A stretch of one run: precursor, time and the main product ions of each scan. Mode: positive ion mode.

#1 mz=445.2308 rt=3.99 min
| m/z | rel. int. |
|---|---|
| 371.202 | 100 |
| 313.282 | 58 |
| 253.157 | 50 |
| 385.307 | 46 |
| 195.056 | 44 |
| 429.152 | 42 |
| 427.244 | 40 |
| 255.237 | 34 |
| 436.798 | 34 |
| 311.295 | 32 |
| 137.087 | 20 |
| 181.086 | 19 |
| 239.140 | 16 |
| 428.270 | 15 |

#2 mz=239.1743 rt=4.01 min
| m/z | rel. int. |
|---|---|
| 221.138 | 100 |
| 133.063 | 69 |
| 222.141 | 50 |
| 123.058 | 37 |
| 177.067 | 27 |
| 166.166 | 23 |
| 207.089 | 17 |
| 140.081 | 15 |
| 151.161 | 15 |
| 181.178 | 12 |
| 193.177 | 11 |
| 211.183 | 11 |
| 195.115 | 10 |
| 206.189 | 10 |

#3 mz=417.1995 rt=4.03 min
| m/z | rel. int. |
|---|---|
| 399.336 | 100 |
| 329.263 | 92 |
| 400.356 | 39 |
| 385.220 | 32 |
| 343.207 | 32 |
| 216.174 | 31 |
| 195.204 | 31 |
| 255.177 | 30 |
| 359.191 | 28 |
| 361.262 | 25 |
| 253.187 | 22 |
| 374.145 | 18 |
| 217.190 | 18 |
| 202.172 | 16 |

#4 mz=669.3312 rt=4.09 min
| m/z | rel. int. |
|---|---|
| 652.264 | 100 |
| 295.270 | 99 |
| 651.467 | 32 |
| 339.959 | 26 |
| 277.335 | 7 |
| 650.114 | 5 |

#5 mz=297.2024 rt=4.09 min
| m/z | rel. int. |
|---|---|
| 195.098 | 100 |
| 227.124 | 87 |
| 297.201 | 63 |
| 165.087 | 21 |
| 151.072 | 10 |
| 196.096 | 4 |
| 279.230 | 4 |

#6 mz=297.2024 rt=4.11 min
| m/z | rel. int. |
|---|---|
| 227.120 | 100 |
| 279.185 | 53 |
| 196.186 | 25 |
| 195.197 | 21 |
| 253.178 | 6 |
| 251.260 | 5 |
| 261.213 | 5 |
| 265.247 | 5 |

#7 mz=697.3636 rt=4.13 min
| m/z | rel. int. |
|---|---|
| 323.344 | 100 |
| 680.385 | 77 |
| 339.940 | 29 |
| 305.306 | 20 |
| 679.500 | 18 |

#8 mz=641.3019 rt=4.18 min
| m/z | rel. int. |
|---|---|
| 624.305 | 100 |
| 267.272 | 49 |
| 339.922 | 32 |
| 623.687 | 29 |
| 510.053 | 4 |

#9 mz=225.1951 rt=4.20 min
| m/z | rel. int. |
|---|---|
| 207.115 | 100 |
| 208.265 | 52 |
| 179.193 | 18 |
| 197.237 | 10 |
| 151.186 | 6 |
| 209.148 | 6 |
| 123.141 | 5 |
| 129.119 | 4 |

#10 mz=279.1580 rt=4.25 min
| m/z | rel. int. |
|---|---|
| 205.028 | 100 |
| 149.039 | 18 |
| 261.239 | 15 |

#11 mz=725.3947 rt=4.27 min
| m/z | rel. int. |
|---|---|
| 351.313 | 100 |
| 708.557 | 76 |
| 333.299 | 31 |
| 707.834 | 31 |
| 339.981 | 22 |
| 706.573 | 8 |

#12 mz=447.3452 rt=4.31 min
| m/z | rel. int. |
|---|---|
| 289.150 | 100 |
| 141.109 | 69 |
| 307.290 | 29 |
| 439.320 | 21 |
| 430.251 | 19 |
| 85.075 | 17 |
| 431.226 | 13 |
| 429.243 | 13 |
| 438.404 | 10 |
| 349.115 | 6 |
| 149.037 | 5 |
| 391.151 | 5 |
| 171.177 | 4 |

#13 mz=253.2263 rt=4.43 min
| m/z | rel. int. |
|---|---|
| 235.171 | 100 |
| 236.243 | 59 |
| 123.110 | 45 |
| 180.147 | 45 |
| 140.117 | 29 |
| 183.154 | 20 |
| 58.032 | 18 |
| 195.230 | 18 |
| 103.069 | 12 |
| 221.209 | 12 |
| 207.106 | 12 |
| 217.207 | 11 |
| 147.118 | 11 |
| 177.173 | 11 |

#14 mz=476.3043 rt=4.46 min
| m/z | rel. int. |
|---|---|
| 377.261 | 100 |
| 100.111 | 68 |
| 376.258 | 48 |
| 101.115 | 15 |

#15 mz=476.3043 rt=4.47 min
| m/z | rel. int. |
|---|---|
| 376.352 | 100 |
| 459.320 | 65 |
| 377.292 | 57 |

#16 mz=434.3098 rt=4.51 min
| m/z | rel. int. |
|---|---|
| 376.311 | 100 |
| 417.293 | 44 |
| 416.335 | 33 |
| 425.666 | 26 |
| 389.291 | 26 |
| 381.824 | 17 |
| 388.246 | 14 |
| 399.245 | 9 |
| 359.827 | 8 |
| 412.788 | 7 |
| 404.172 | 6 |
| 123.156 | 5 |
| 371.352 | 5 |
| 335.185 | 5 |

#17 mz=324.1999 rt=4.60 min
| m/z | rel. int. |
|---|---|
| 306.276 | 100 |
| 307.250 | 52 |
| 255.209 | 50 |
| 289.235 | 45 |
| 152.157 | 31 |
| 251.258 | 20 |
| 292.115 | 19 |
| 279.216 | 19 |
| 267.151 | 19 |
| 193.120 | 17 |
| 265.244 | 13 |
| 181.134 | 12 |
| 211.186 | 11 |
| 240.200 | 10 |

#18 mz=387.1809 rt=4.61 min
| m/z | rel. int. |
|---|---|
| 105.069 | 100 |
| 331.129 | 14 |
| 255.119 | 13 |
| 183.062 | 9 |
| 195.098 | 7 |
| 313.161 | 5 |
| 181.083 | 4 |

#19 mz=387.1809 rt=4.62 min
| m/z | rel. int. |
|---|---|
| 105.077 | 100 |
| 331.160 | 59 |
| 281.118 | 49 |
| 255.095 | 37 |
| 313.246 | 21 |
| 195.091 | 18 |
| 263.087 | 18 |
| 127.011 | 17 |
| 183.085 | 15 |
| 369.166 | 11 |
| 265.166 | 9 |
| 119.050 | 8 |
| 327.280 | 8 |
| 181.096 | 7 |

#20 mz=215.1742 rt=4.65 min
| m/z | rel. int. |
|---|---|
| 156.177 | 100 |
| 138.165 | 75 |
| 187.188 | 39 |
| 197.209 | 37 |
| 116.100 | 36 |
| 182.151 | 32 |
| 198.167 | 32 |
| 97.093 | 32 |
| 159.181 | 16 |
| 173.189 | 7 |
| 100.131 | 6 |
| 185.173 | 6 |
| 133.128 | 5 |
| 181.203 | 5 |

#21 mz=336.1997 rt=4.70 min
| m/z | rel. int. |
|---|---|
| 318.201 | 100 |
| 319.129 | 37 |
| 252.036 | 29 |
| 115.043 | 20 |
| 123.041 | 20 |
| 301.262 | 18 |
| 291.113 | 13 |
| 261.044 | 7 |
| 201.224 | 7 |
| 97.129 | 6 |
| 173.102 | 6 |
| 141.076 | 6 |
| 308.178 | 5 |
| 215.100 | 5 |

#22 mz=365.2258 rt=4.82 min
| m/z | rel. int. |
|---|---|
| 320.268 | 100 |
| 347.281 | 91 |
| 348.297 | 38 |
| 307.256 | 27 |
| 305.270 | 21 |
| 319.301 | 17 |
| 123.147 | 14 |
| 293.157 | 13 |
| 329.247 | 12 |
| 308.284 | 10 |
| 291.167 | 10 |
| 295.246 | 8 |
| 231.148 | 7 |
| 331.338 | 7 |

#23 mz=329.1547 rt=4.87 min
| m/z | rel. int. |
|---|---|
| 255.084 | 100 |
| 197.072 | 37 |
| 137.020 | 28 |
| 183.022 | 25 |
| 195.064 | 20 |
| 181.070 | 18 |
| 122.997 | 13 |
| 311.322 | 11 |
| 269.230 | 8 |
| 239.071 | 6 |
| 138.080 | 6 |
| 252.978 | 5 |

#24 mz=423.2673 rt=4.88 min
| m/z | rel. int. |
|---|---|
| 378.264 | 100 |
| 377.261 | 26 |

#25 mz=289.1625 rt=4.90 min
| m/z | rel. int. |
|---|---|
| 271.177 | 100 |
| 272.299 | 43 |
| 231.224 | 15 |
| 253.191 | 12 |
| 261.228 | 12 |
| 167.194 | 10 |
| 254.184 | 9 |
| 243.236 | 9 |
| 229.247 | 8 |
| 113.083 | 7 |
| 233.195 | 6 |
| 197.213 | 6 |
| 149.135 | 6 |
| 205.245 | 6 |

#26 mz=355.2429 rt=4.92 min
| m/z | rel. int. |
|---|---|
| 241.181 | 100 |
| 285.145 | 73 |
| 195.118 | 54 |
| 277.177 | 12 |
| 165.094 | 5 |
| 337.278 | 5 |
| 309.141 | 4 |

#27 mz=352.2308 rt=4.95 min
| m/z | rel. int. |
|---|---|
| 289.060 | 100 |
| 334.247 | 94 |
| 113.108 | 64 |
| 97.082 | 38 |
| 335.298 | 24 |
| 101.026 | 23 |
| 99.127 | 21 |
| 111.106 | 20 |
| 123.161 | 18 |
| 255.126 | 18 |
| 131.155 | 14 |
| 171.190 | 13 |
| 278.267 | 10 |
| 137.175 | 10 |

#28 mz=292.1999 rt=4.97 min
| m/z | rel. int. |
|---|---|
| 292.202 | 100 |
| 275.158 | 35 |
| 209.125 | 29 |
| 274.206 | 19 |
| 210.138 | 9 |
| 219.197 | 3 |
| 234.225 | 3 |
| 233.178 | 3 |
| 97.129 | 3 |
| 169.119 | 3 |
| 257.283 | 3 |
| 229.209 | 2 |
| 221.254 | 2 |
| 125.023 | 2 |

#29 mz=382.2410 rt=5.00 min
| m/z | rel. int. |
|---|---|
| 364.310 | 100 |
| 365.232 | 53 |
| 308.324 | 23 |
| 337.271 | 18 |
| 97.127 | 18 |
| 351.372 | 15 |
| 123.103 | 14 |
| 336.363 | 14 |
| 293.279 | 11 |
| 322.377 | 9 |
| 141.126 | 9 |
| 319.182 | 8 |
| 324.291 | 8 |
| 294.160 | 8 |

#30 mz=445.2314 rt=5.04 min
| m/z | rel. int. |
|---|---|
| 253.140 | 100 |
| 195.098 | 98 |
| 371.203 | 79 |
| 313.161 | 76 |
| 181.083 | 67 |
| 183.062 | 38 |
| 239.124 | 36 |
| 237.145 | 29 |
| 137.056 | 25 |
| 255.119 | 24 |
| 311.181 | 23 |
| 123.041 | 18 |
| 139.072 | 17 |
| 385.253 | 17 |

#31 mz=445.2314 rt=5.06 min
| m/z | rel. int. |
|---|---|
| 371.231 | 100 |
| 195.106 | 75 |
| 253.147 | 75 |
| 313.169 | 74 |
| 181.096 | 40 |
| 385.249 | 34 |
| 311.209 | 28 |
| 255.129 | 20 |
| 237.081 | 19 |
| 427.275 | 16 |
| 239.133 | 15 |
| 429.164 | 14 |
| 137.018 | 14 |
| 183.070 | 12 |

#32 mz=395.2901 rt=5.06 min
| m/z | rel. int. |
|---|---|
| 378.264 | 100 |
| 377.253 | 6 |

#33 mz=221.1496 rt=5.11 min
| m/z | rel. int. |
|---|---|
| 203.132 | 100 |
| 99.042 | 24 |
| 161.161 | 18 |
| 163.156 | 17 |
| 193.176 | 17 |
| 175.210 | 15 |
| 165.178 | 15 |
| 179.165 | 14 |
| 149.182 | 6 |
| 159.172 | 6 |
| 177.139 | 5 |
| 135.122 | 5 |
| 125.166 | 5 |
| 185.181 | 5 |

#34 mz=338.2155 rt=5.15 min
| m/z | rel. int. |
|---|---|
| 321.248 | 100 |
| 320.320 | 72 |
| 293.266 | 20 |
| 306.243 | 18 |
| 268.255 | 18 |
| 280.246 | 14 |
| 302.277 | 13 |
| 265.062 | 11 |
| 254.137 | 11 |
| 226.175 | 9 |
| 279.188 | 6 |
| 278.242 | 6 |
| 282.220 | 6 |
| 267.164 | 6 |

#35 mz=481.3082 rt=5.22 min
| m/z | rel. int. |
|---|---|
| 405.189 | 100 |
| 387.211 | 70 |
| 369.131 | 58 |
| 463.336 | 57 |
| 423.383 | 50 |
| 464.366 | 47 |
| 157.123 | 31 |
| 123.103 | 19 |
| 353.204 | 18 |
| 215.068 | 15 |
| 421.347 | 13 |
| 462.735 | 11 |
| 393.427 | 9 |
| 181.195 | 9 |

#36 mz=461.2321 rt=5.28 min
| m/z | rel. int. |
|---|---|
| 255.111 | 100 |
| 387.182 | 75 |
| 269.172 | 45 |
| 329.170 | 43 |
| 195.132 | 40 |
| 313.193 | 33 |
| 443.214 | 24 |
| 253.162 | 23 |
| 237.125 | 19 |
| 181.104 | 19 |
| 197.049 | 17 |
| 137.033 | 16 |
| 209.139 | 11 |
| 429.104 | 11 |

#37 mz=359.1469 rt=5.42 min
| m/z | rel. int. |
|---|---|
| 302.185 | 100 |
| 303.188 | 57 |
| 91.053 | 47 |

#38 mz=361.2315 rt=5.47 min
| m/z | rel. int. |
|---|---|
| 343.231 | 100 |
| 344.288 | 36 |
| 316.232 | 35 |
| 269.180 | 26 |
| 255.213 | 21 |
| 260.229 | 17 |
| 305.301 | 17 |
| 253.182 | 16 |
| 298.241 | 15 |
| 315.241 | 13 |
| 197.184 | 13 |
| 123.155 | 12 |
| 211.186 | 12 |
| 329.172 | 11 |

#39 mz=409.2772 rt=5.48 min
| m/z | rel. int. |
|---|---|
| 292.199 | 100 |
| 362.240 | 77 |
| 277.139 | 64 |
| 335.180 | 59 |
| 289.102 | 54 |
| 309.201 | 49 |
| 349.197 | 48 |
| 308.194 | 48 |
| 237.109 | 47 |
| 156.138 | 47 |
| 140.143 | 39 |
| 261.155 | 37 |
| 364.221 | 35 |
| 260.148 | 34 |

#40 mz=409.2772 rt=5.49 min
| m/z | rel. int. |
|---|---|
| 392.257 | 100 |
| 391.279 | 79 |
| 293.184 | 29 |
| 349.169 | 25 |
| 364.224 | 19 |
| 351.295 | 17 |
| 309.221 | 14 |
| 335.241 | 12 |
| 333.280 | 12 |
| 292.228 | 11 |
| 307.242 | 10 |
| 277.170 | 10 |
| 123.139 | 8 |
| 363.362 | 8 |

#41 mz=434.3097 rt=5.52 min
| m/z | rel. int. |
|---|---|
| 389.256 | 100 |
| 376.273 | 70 |
| 371.226 | 31 |
| 417.224 | 25 |
| 416.493 | 20 |
| 388.280 | 19 |
| 399.218 | 11 |
| 415.683 | 11 |
| 123.068 | 9 |
| 337.358 | 7 |
| 352.754 | 7 |
| 333.322 | 6 |
| 325.206 | 6 |
| 377.188 | 5 |

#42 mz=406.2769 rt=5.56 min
| m/z | rel. int. |
|---|---|
| 304.164 | 100 |
| 322.175 | 65 |
| 220.107 | 11 |

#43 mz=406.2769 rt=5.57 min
| m/z | rel. int. |
|---|---|
| 304.195 | 100 |
| 388.289 | 12 |
| 343.250 | 11 |
| 325.207 | 7 |
| 322.228 | 6 |
| 304.907 | 4 |

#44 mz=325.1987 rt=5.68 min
| m/z | rel. int. |
|---|---|
| 307.227 | 100 |
| 137.090 | 21 |
| 193.073 | 21 |
| 267.157 | 20 |
| 279.273 | 20 |
| 123.071 | 15 |
| 265.153 | 14 |
| 289.162 | 12 |
| 179.077 | 12 |
| 251.134 | 11 |
| 181.181 | 10 |
| 167.154 | 9 |
| 139.159 | 9 |
| 207.047 | 8 |

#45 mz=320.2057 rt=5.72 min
| m/z | rel. int. |
|---|---|
| 303.185 | 100 |
| 285.166 | 30 |
| 245.138 | 25 |
| 302.223 | 20 |
| 227.189 | 16 |
| 185.121 | 15 |
| 123.102 | 10 |
| 127.076 | 10 |
| 167.203 | 5 |
| 139.116 | 5 |
| 267.145 | 5 |

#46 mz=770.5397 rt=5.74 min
| m/z | rel. int. |
|---|---|
| 753.490 | 100 |
| 752.664 | 51 |
| 395.357 | 43 |
| 741.276 | 36 |
| 740.365 | 35 |
| 465.275 | 28 |
| 394.479 | 26 |
| 738.855 | 21 |
| 683.360 | 19 |
| 687.528 | 15 |
| 762.262 | 13 |
| 713.550 | 13 |
| 639.727 | 13 |
| 629.757 | 12 |

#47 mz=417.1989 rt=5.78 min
| m/z | rel. int. |
|---|---|
| 399.297 | 100 |
| 329.215 | 86 |
| 255.170 | 31 |
| 400.348 | 27 |
| 343.202 | 23 |
| 372.299 | 22 |
| 357.268 | 21 |
| 385.316 | 18 |
| 383.337 | 15 |
| 269.210 | 14 |
| 123.095 | 13 |
| 311.223 | 12 |
| 287.257 | 12 |
| 197.148 | 12 |

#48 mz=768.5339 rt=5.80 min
| m/z | rel. int. |
|---|---|
| 393.313 | 100 |
| 751.596 | 51 |
| 392.261 | 45 |
| 376.417 | 14 |
| 375.783 | 13 |
| 750.329 | 10 |
| 374.337 | 8 |
| 377.429 | 5 |
| 293.319 | 5 |
| 648.600 | 5 |
| 565.581 | 4 |
| 591.394 | 4 |

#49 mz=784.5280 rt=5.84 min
| m/z | rel. int. |
|---|---|
| 409.345 | 100 |
| 767.648 | 27 |
| 393.389 | 23 |
| 766.459 | 22 |
| 686.594 | 12 |
| 731.923 | 9 |
| 754.960 | 9 |
| 697.705 | 8 |
| 208.023 | 8 |
| 643.977 | 8 |
| 599.526 | 8 |
| 752.402 | 8 |
| 714.450 | 7 |
| 535.363 | 6 |

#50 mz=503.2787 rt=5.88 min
| m/z | rel. int. |
|---|---|
| 429.254 | 100 |
| 473.206 | 69 |
| 311.167 | 60 |
| 253.147 | 60 |
| 195.104 | 58 |
| 443.291 | 53 |
| 371.233 | 50 |
| 369.203 | 35 |
| 313.133 | 24 |
| 485.217 | 21 |
| 239.145 | 19 |
| 255.144 | 19 |
| 383.279 | 16 |
| 445.279 | 16 |

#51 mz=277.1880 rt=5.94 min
| m/z | rel. int. |
|---|---|
| 259.208 | 100 |
| 221.145 | 15 |
| 155.083 | 13 |
| 149.106 | 13 |
| 219.207 | 9 |
| 217.159 | 8 |
| 231.120 | 7 |
| 203.139 | 7 |
| 241.206 | 5 |
| 249.146 | 5 |
| 137.104 | 5 |
| 235.280 | 5 |
| 165.178 | 4 |
| 189.132 | 4 |

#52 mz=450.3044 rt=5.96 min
| m/z | rel. int. |
|---|---|
| 433.211 | 100 |
| 392.226 | 37 |
| 377.322 | 35 |
| 432.292 | 32 |
| 123.106 | 14 |
| 387.254 | 12 |
| 369.182 | 11 |
| 376.297 | 11 |
| 415.165 | 10 |
| 405.269 | 8 |
| 113.063 | 5 |
| 140.985 | 4 |
| 155.100 | 4 |
| 139.175 | 4 |

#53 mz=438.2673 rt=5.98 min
| m/z | rel. int. |
|---|---|
| 393.255 | 100 |
| 375.246 | 29 |
| 309.199 | 26 |
| 293.204 | 19 |
| 308.194 | 10 |
| 392.253 | 9 |
| 292.200 | 9 |

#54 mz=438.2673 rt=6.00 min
| m/z | rel. int. |
|---|---|
| 393.277 | 100 |
| 421.331 | 19 |
| 420.281 | 17 |
| 392.325 | 11 |
| 406.336 | 6 |

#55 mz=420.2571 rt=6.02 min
| m/z | rel. int. |
|---|---|
| 403.257 | 100 |
| 402.296 | 51 |
| 375.276 | 16 |
| 385.285 | 12 |
| 336.195 | 9 |
| 357.236 | 8 |
| 376.309 | 5 |
| 318.326 | 5 |
| 99.083 | 4 |

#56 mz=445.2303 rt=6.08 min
| m/z | rel. int. |
|---|---|
| 385.285 | 100 |
| 371.192 | 63 |
| 313.157 | 51 |
| 255.154 | 34 |
| 427.297 | 34 |
| 329.214 | 23 |
| 195.135 | 14 |
| 295.233 | 13 |
| 429.045 | 12 |
| 197.161 | 11 |
| 123.081 | 11 |
| 327.275 | 10 |
| 428.166 | 10 |
| 387.359 | 10 |

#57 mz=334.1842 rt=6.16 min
| m/z | rel. int. |
|---|---|
| 316.248 | 100 |
| 250.126 | 39 |
| 317.172 | 28 |
| 251.134 | 17 |
| 169.136 | 14 |
| 306.281 | 9 |
| 123.123 | 8 |
| 97.135 | 8 |
| 264.225 | 7 |
| 274.236 | 7 |
| 99.134 | 7 |
| 187.059 | 7 |
| 149.126 | 6 |
| 167.205 | 6 |

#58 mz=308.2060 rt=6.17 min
| m/z | rel. int. |
|---|---|
| 207.084 | 100 |
| 290.218 | 46 |
| 224.127 | 42 |
| 291.158 | 23 |
| 225.105 | 14 |
| 272.297 | 7 |
| 273.158 | 5 |
| 263.133 | 4 |

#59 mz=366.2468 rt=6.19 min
| m/z | rel. int. |
|---|---|
| 321.198 | 100 |
| 320.195 | 15 |
| 349.272 | 10 |
| 254.171 | 7 |
| 348.223 | 7 |
| 123.079 | 5 |
| 282.142 | 4 |
| 331.262 | 4 |

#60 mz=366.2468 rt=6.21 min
| m/z | rel. int. |
|---|---|
| 321.229 | 100 |
| 348.308 | 89 |
| 349.273 | 41 |
| 320.293 | 22 |
| 141.166 | 11 |
| 308.297 | 10 |
| 306.187 | 10 |
| 331.395 | 7 |
| 330.304 | 6 |
| 307.251 | 5 |
| 254.209 | 5 |
| 334.361 | 5 |
| 292.172 | 5 |
| 282.298 | 4 |

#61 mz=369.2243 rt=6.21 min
| m/z | rel. int. |
|---|---|
| 105.069 | 100 |
| 369.220 | 41 |
| 119.049 | 10 |
| 123.041 | 6 |
| 237.109 | 6 |
| 295.150 | 6 |
| 183.062 | 6 |
| 185.095 | 5 |

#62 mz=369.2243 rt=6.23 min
| m/z | rel. int. |
|---|---|
| 351.267 | 100 |
| 313.169 | 96 |
| 105.092 | 94 |
| 309.196 | 44 |
| 295.159 | 33 |
| 237.239 | 22 |
| 249.141 | 19 |
| 311.239 | 17 |
| 253.210 | 17 |
| 123.137 | 15 |
| 233.157 | 14 |
| 333.300 | 12 |
| 352.289 | 12 |
| 323.295 | 12 |

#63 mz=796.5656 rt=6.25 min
| m/z | rel. int. |
|---|---|
| 421.282 | 100 |
| 779.674 | 80 |
| 778.649 | 36 |
| 761.417 | 28 |
| 796.566 | 28 |
| 410.206 | 24 |
| 376.326 | 20 |
| 420.138 | 15 |
| 471.652 | 12 |
| 752.434 | 10 |
| 655.646 | 10 |
| 389.350 | 10 |
| 737.478 | 9 |
| 760.511 | 9 |

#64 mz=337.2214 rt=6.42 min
| m/z | rel. int. |
|---|---|
| 319.260 | 100 |
| 320.241 | 54 |
| 301.200 | 11 |
| 279.230 | 10 |
| 292.285 | 9 |
| 277.173 | 8 |
| 291.286 | 8 |
| 253.217 | 6 |
| 123.130 | 5 |
| 309.354 | 5 |
| 267.205 | 4 |
| 263.217 | 4 |
| 179.162 | 4 |

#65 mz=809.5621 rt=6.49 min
| m/z | rel. int. |
|---|---|
| 434.301 | 100 |
| 791.640 | 77 |
| 792.420 | 53 |
| 398.333 | 49 |
| 800.966 | 43 |
| 777.634 | 32 |
| 603.615 | 28 |
| 432.306 | 26 |
| 771.467 | 25 |
| 433.461 | 23 |
| 779.537 | 23 |
| 416.259 | 21 |
| 649.519 | 21 |
| 401.400 | 19 |

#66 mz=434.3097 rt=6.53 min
| m/z | rel. int. |
|---|---|
| 376.259 | 100 |
| 389.292 | 56 |
| 416.366 | 22 |
| 417.346 | 22 |
| 388.363 | 15 |
| 371.297 | 12 |
| 123.142 | 7 |
| 399.292 | 6 |
| 357.220 | 6 |
| 415.721 | 6 |
| 383.144 | 5 |
| 333.404 | 5 |
| 113.074 | 5 |
| 170.103 | 5 |

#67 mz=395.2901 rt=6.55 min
| m/z | rel. int. |
|---|---|
| 378.264 | 100 |
| 395.294 | 25 |
| 311.203 | 15 |
| 377.248 | 9 |
| 310.201 | 8 |
| 277.176 | 6 |
| 309.199 | 6 |
| 335.220 | 4 |
| 350.207 | 4 |

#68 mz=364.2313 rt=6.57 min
| m/z | rel. int. |
|---|---|
| 346.247 | 100 |
| 140.143 | 99 |
| 308.196 | 30 |
| 280.164 | 26 |
| 224.186 | 20 |
| 292.201 | 18 |
| 318.179 | 6 |
| 225.190 | 6 |
| 251.195 | 5 |
| 149.060 | 5 |
| 160.910 | 5 |
| 290.230 | 4 |
| 218.235 | 4 |
| 257.112 | 4 |

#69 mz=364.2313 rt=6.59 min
| m/z | rel. int. |
|---|---|
| 346.279 | 100 |
| 347.339 | 18 |
| 308.302 | 14 |
| 292.359 | 10 |
| 225.242 | 8 |
| 224.235 | 8 |
| 319.261 | 7 |
| 251.152 | 7 |
| 306.299 | 6 |
| 252.194 | 5 |
| 322.226 | 5 |
| 304.276 | 5 |
| 305.328 | 5 |
| 280.220 | 5 |

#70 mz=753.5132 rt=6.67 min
| m/z | rel. int. |
|---|---|
| 377.260 | 100 |
| 376.257 | 61 |
| 378.263 | 49 |
| 482.197 | 5 |
| 133.085 | 5 |
| 656.009 | 5 |
| 188.827 | 4 |
| 256.833 | 4 |

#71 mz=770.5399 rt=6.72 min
| m/z | rel. int. |
|---|---|
| 395.299 | 100 |
| 753.699 | 95 |
| 752.855 | 64 |
| 740.839 | 48 |
| 394.390 | 48 |
| 762.187 | 42 |
| 393.383 | 41 |
| 739.971 | 33 |
| 735.586 | 25 |
| 710.793 | 20 |
| 582.489 | 18 |
| 205.242 | 14 |
| 392.339 | 13 |
| 271.283 | 13 |

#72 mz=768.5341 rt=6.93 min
| m/z | rel. int. |
|---|---|
| 394.370 | 100 |
| 393.293 | 66 |
| 376.263 | 44 |
| 392.350 | 36 |
| 751.683 | 26 |
| 752.570 | 22 |
| 733.513 | 13 |
| 649.480 | 10 |
| 737.591 | 9 |
| 377.235 | 9 |
| 350.336 | 9 |
| 467.698 | 8 |
| 666.421 | 8 |
| 563.178 | 8 |

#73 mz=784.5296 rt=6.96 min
| m/z | rel. int. |
|---|---|
| 409.303 | 100 |
| 408.300 | 36 |
| 755.133 | 18 |
| 767.454 | 17 |
| 784.520 | 15 |
| 766.523 | 14 |
| 407.391 | 14 |
| 775.886 | 14 |
| 376.261 | 11 |
| 749.477 | 11 |
| 377.282 | 10 |
| 393.451 | 8 |
| 668.505 | 8 |
| 754.301 | 7 |

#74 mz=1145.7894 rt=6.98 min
| m/z | rel. int. |
|---|---|
| 1128.838 | 100 |
| 725.628 | 21 |
| 960.962 | 11 |
| 600.493 | 10 |
| 546.476 | 9 |
| 1009.341 | 9 |
| 413.329 | 9 |
| 1058.943 | 7 |
| 1110.942 | 5 |

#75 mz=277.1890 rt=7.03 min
| m/z | rel. int. |
|---|---|
| 259.202 | 100 |
| 221.136 | 21 |
| 155.120 | 16 |
| 205.083 | 14 |
| 149.104 | 11 |
| 203.107 | 8 |
| 231.181 | 6 |
| 249.155 | 6 |
| 217.166 | 5 |
| 137.080 | 5 |
| 219.205 | 4 |
| 235.216 | 4 |

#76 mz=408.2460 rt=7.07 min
| m/z | rel. int. |
|---|---|
| 292.192 | 100 |
| 332.257 | 24 |
| 390.304 | 23 |
| 391.266 | 12 |
| 360.258 | 12 |
| 308.240 | 11 |
| 334.256 | 11 |
| 361.252 | 5 |
| 393.319 | 4 |

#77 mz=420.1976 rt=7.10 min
| m/z | rel. int. |
|---|---|
| 403.233 | 100 |
| 402.244 | 38 |
| 336.252 | 9 |
| 385.199 | 6 |
| 318.234 | 4 |
| 374.222 | 4 |

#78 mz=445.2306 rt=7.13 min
| m/z | rel. int. |
|---|---|
| 427.202 | 100 |
| 428.175 | 43 |
| 429.223 | 40 |
| 377.450 | 31 |
| 387.334 | 29 |
| 371.289 | 28 |
| 385.316 | 27 |
| 400.241 | 25 |
| 253.026 | 22 |
| 181.050 | 21 |
| 239.134 | 21 |
| 295.208 | 20 |
| 329.319 | 17 |
| 195.071 | 16 |

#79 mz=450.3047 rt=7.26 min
| m/z | rel. int. |
|---|---|
| 392.221 | 100 |
| 433.254 | 79 |
| 377.290 | 75 |
| 432.279 | 50 |
| 369.280 | 32 |
| 376.306 | 26 |
| 387.218 | 15 |
| 405.323 | 12 |
| 123.138 | 10 |
| 415.300 | 9 |
| 414.434 | 8 |
| 366.012 | 8 |
| 394.157 | 7 |
| 99.111 | 7 |

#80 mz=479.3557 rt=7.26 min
| m/z | rel. int. |
|---|---|
| 102.127 | 100 |
| 103.130 | 37 |
| 423.131 | 13 |
| 392.253 | 10 |
| 193.061 | 8 |
| 308.195 | 8 |
| 374.242 | 4 |

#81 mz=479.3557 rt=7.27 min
| m/z | rel. int. |
|---|---|
| 392.296 | 100 |
| 462.357 | 41 |
| 102.126 | 22 |
| 479.358 | 21 |
| 423.124 | 20 |
| 461.395 | 19 |
| 421.320 | 10 |
| 103.133 | 8 |
| 367.379 | 5 |
| 447.282 | 4 |

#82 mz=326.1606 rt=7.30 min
| m/z | rel. int. |
|---|---|
| 308.278 | 100 |
| 309.227 | 35 |
| 281.247 | 18 |
| 243.201 | 17 |
| 280.249 | 16 |
| 268.236 | 11 |
| 290.232 | 9 |
| 294.216 | 8 |
| 291.167 | 7 |
| 267.328 | 7 |
| 311.310 | 7 |
| 228.101 | 7 |
| 284.273 | 6 |
| 307.319 | 6 |

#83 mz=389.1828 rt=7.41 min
| m/z | rel. int. |
|---|---|
| 105.076 | 100 |
| 333.224 | 86 |
| 106.080 | 70 |
| 371.264 | 67 |
| 283.116 | 50 |
| 282.114 | 27 |
| 332.247 | 25 |
| 265.108 | 17 |
| 372.284 | 15 |
| 107.070 | 15 |
| 126.956 | 14 |
| 331.243 | 12 |
| 267.162 | 11 |
| 266.243 | 8 |

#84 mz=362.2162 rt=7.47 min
| m/z | rel. int. |
|---|---|
| 345.195 | 100 |
| 344.337 | 49 |
| 306.283 | 16 |
| 99.083 | 15 |
| 302.197 | 12 |
| 113.004 | 12 |
| 292.247 | 10 |
| 317.142 | 9 |
| 97.083 | 9 |
| 111.083 | 8 |
| 248.164 | 8 |
| 279.215 | 8 |
| 157.096 | 8 |
| 247.211 | 7 |

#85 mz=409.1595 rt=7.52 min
| m/z | rel. int. |
|---|---|
| 409.160 | 100 |
| 289.103 | 1 |

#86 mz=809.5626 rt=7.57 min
| m/z | rel. int. |
|---|---|
| 434.291 | 100 |
| 792.528 | 95 |
| 409.218 | 88 |
| 793.685 | 73 |
| 791.520 | 63 |
| 751.559 | 61 |
| 723.858 | 44 |
| 398.406 | 38 |
| 433.323 | 37 |
| 779.578 | 34 |
| 749.653 | 29 |
| 649.537 | 26 |
| 801.049 | 25 |
| 432.001 | 21 |

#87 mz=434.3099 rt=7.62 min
| m/z | rel. int. |
|---|---|
| 389.195 | 100 |
| 376.254 | 47 |
| 388.226 | 37 |
| 416.299 | 14 |
| 417.248 | 9 |
| 371.284 | 6 |
| 350.258 | 5 |
| 387.251 | 4 |

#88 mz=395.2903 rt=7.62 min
| m/z | rel. int. |
|---|---|
| 378.264 | 100 |
| 311.204 | 12 |
| 377.252 | 10 |
| 310.202 | 6 |
| 309.197 | 4 |

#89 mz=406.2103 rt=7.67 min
| m/z | rel. int. |
|---|---|
| 304.164 | 100 |
| 322.175 | 62 |
| 322.210 | 40 |
| 306.180 | 20 |
| 388.256 | 17 |
| 220.107 | 7 |
| 225.090 | 6 |
| 361.126 | 5 |
| 277.153 | 4 |
| 378.233 | 4 |

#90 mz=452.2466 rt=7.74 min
| m/z | rel. int. |
|---|---|
| 434.376 | 100 |
| 113.028 | 50 |
| 435.286 | 43 |
| 99.087 | 28 |
| 123.114 | 25 |
| 394.293 | 25 |
| 443.414 | 23 |
| 97.057 | 19 |
| 416.377 | 19 |
| 392.350 | 16 |
| 378.191 | 16 |
| 381.328 | 16 |
| 417.305 | 16 |
| 407.253 | 15 |

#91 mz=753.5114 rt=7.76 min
| m/z | rel. int. |
|---|---|
| 377.261 | 100 |
| 376.258 | 66 |
| 378.263 | 57 |
| 753.510 | 20 |
| 133.084 | 7 |
| 168.137 | 6 |
| 595.854 | 4 |
| 669.234 | 4 |
| 278.222 | 4 |
| 457.440 | 4 |

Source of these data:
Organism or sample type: Homo sapiens
MS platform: LTQ Orbitrap Velos
Sample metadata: time: 48 h; extract: MPLEx chloroform phase (lipids); material: primary human microvascular endothelial cells; method: lipidomics, positive mode, HSS T3 column, LTQ Orbitrap Velos; treatment: icMERS-CoV infection
Title: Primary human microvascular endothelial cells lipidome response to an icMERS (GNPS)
